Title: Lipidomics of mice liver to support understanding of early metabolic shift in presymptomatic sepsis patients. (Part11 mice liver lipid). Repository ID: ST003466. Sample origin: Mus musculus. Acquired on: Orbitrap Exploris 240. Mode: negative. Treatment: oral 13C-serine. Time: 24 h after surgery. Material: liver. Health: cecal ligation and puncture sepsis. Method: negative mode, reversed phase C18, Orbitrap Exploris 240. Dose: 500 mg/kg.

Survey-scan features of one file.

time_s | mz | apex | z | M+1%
441 | 910.524 | 1.9e5 | - | -
441 | 1087.480 | 8.9e4 | - | -
441 | 896.488 | 3.0e5 | 1 | 71
441 | 847.477 | 2.6e5 | - | -
441 | 819.533 | 1.3e5 | - | -
441 | 942.544 | 8.5e4 | - | -
442 | 820.466 | 2.6e5 | - | -
442 | 1022.424 | 1.9e5 | 1 | 51
442 | 908.437 | 1.4e5 | 1 | 71
442 | 822.466 | 1.2e5 | - | -
442 | 968.486 | 1.2e5 | - | -
442 | 888.452 | 7.4e4 | - | -
442 | 1076.436 | 5.8e4 | - | -
443 | 1024.504 | 3.4e5 | 1 | 62
443 | 884.517 | 2.0e5 | - | -
443 | 958.523 | 2.0e5 | - | -
443 | 946.491 | 1.3e5 | - | -
443 | 1090.411 | 1.1e5 | 1 | 71
443 | 911.530 | 1.1e5 | - | -
443 | 978.512 | 9.4e4 | 1 | 48
443 | 966.470 | 9.3e4 | - | -
443 | 950.430 | 9.3e4 | - | -
443 | 944.476 | 9.1e4 | - | -
443 | 976.433 | 7.7e4 | - | -
443 | 1024.436 | 6.6e4 | - | -
443 | 843.550 | 2.6e5 | - | -
443 | 1092.492 | 1.4e5 | - | -
443 | 1086.476 | 1.3e5 | - | -
443 | 746.513 | 1.1e5 | - | -
443 | 1014.478 | 8.3e4 | - | -
443 | 326.188 | 6.2e4 | - | -
444 | 1028.441 | 1.8e5 | 1 | 51
444 | 377.273 | 1.4e5 | - | -
444 | 248.960 | 7.5e4 | - | -
444 | 915.467 | 6.7e4 | - | -
445 | 215.868 | 1.9e5 | - | -
445 | 235.926 | 1.8e5 | - | -
445 | 239.949 | 1.8e5 | - | -
445 | 502.137 | 1.5e5 | 1 | 37
445 | 239.903 | 1.3e5 | - | -
445 | 207.837 | 1.3e5 | - | -
445 | 229.920 | 1.2e5 | - | -
445 | 465.247 | 1.2e5 | - | -
445 | 512.166 | 1.2e5 | - | -
445 | 271.921 | 1.0e5 | - | -
445 | 310.931 | 9.2e4 | - | -
445 | 231.917 | 7.9e4 | - | -
445 | 231.871 | 7.6e4 | - | -
445 | 274.960 | 7.2e4 | - | -
445 | 318.937 | 7.0e4 | - | -
445 | 495.245 | 6.9e4 | - | -
445 | 347.020 | 6.3e4 | - | -
445 | 258.952 | 6.3e4 | - | -
445 | 241.946 | 5.9e4 | - | -
445 | 341.049 | 2.9e5 | - | -
445 | 228.960 | 1.9e5 | - | -
445 | 1118.505 | 9.9e4 | - | -
445 | 467.189 | 8.2e4 | - | -
445 | 565.282 | 7.8e4 | - | -
445 | 570.847 | 6.1e4 | - | -
445 | 1014.551 | 6.0e4 | - | -
445 | 1093.496 | 5.8e4 | - | -
446 | 306.937 | 1.5e5 | - | -
446 | 271.007 | 1.4e5 | - | -
446 | 204.974 | 1.3e5 | - | -
446 | 254.957 | 1.3e5 | - | -
446 | 440.889 | 9.5e4 | - | -
446 | 972.501 | 9.4e4 | 1 | 71
446 | 372.901 | 9.3e4 | - | -
446 | 543.224 | 7.7e4 | - | -
446 | 263.889 | 6.6e4 | - | -
446 | 434.872 | 6.6e4 | - | -
446 | 225.002 | 6.5e4 | - | -
446 | 502.859 | 6.1e4 | - | -
446 | 212.947 | 6.1e4 | - | -
446 | 257.819 | 5.7e4 | - | -
447 | 219.845 | 3.1e5 | - | -
447 | 988.549 | 2.5e5 | 1 | 48
447 | 221.843 | 2.2e5 | - | -
447 | 252.997 | 2.1e5 | - | -
447 | 242.943 | 1.8e5 | - | -
447 | 205.840 | 1.2e5 | - | -
447 | 504.134 | 1.1e5 | - | -
447 | 217.866 | 1.0e5 | - | -
447 | 492.109 | 8.9e4 | - | -
447 | 815.503 | 8.2e4 | - | -
447 | 1040.487 | 8.0e4 | 1 | 68
447 | 255.822 | 7.1e4 | - | -
447 | 912.532 | 6.0e4 | - | -
447 | 300.013 | 5.8e4 | - | -
447 | 844.550 | 1.7e5 | 1 | 48
447 | 288.936 | 1.6e5 | - | -
447 | 225.897 | 1.5e5 | - | -
447 | 903.151 | 1.1e5 | - | -
447 | 261.892 | 7.9e4 | - | -
447 | 494.106 | 6.3e4 | - | -
447 | 313.054 | 5.6e4 | - | -
448 | 869.165 | 3.2e5 | 1 | 77
448 | 986.469 | 3.1e5 | 1 | 46
448 | 947.182 | 2.1e5 | 1 | 91
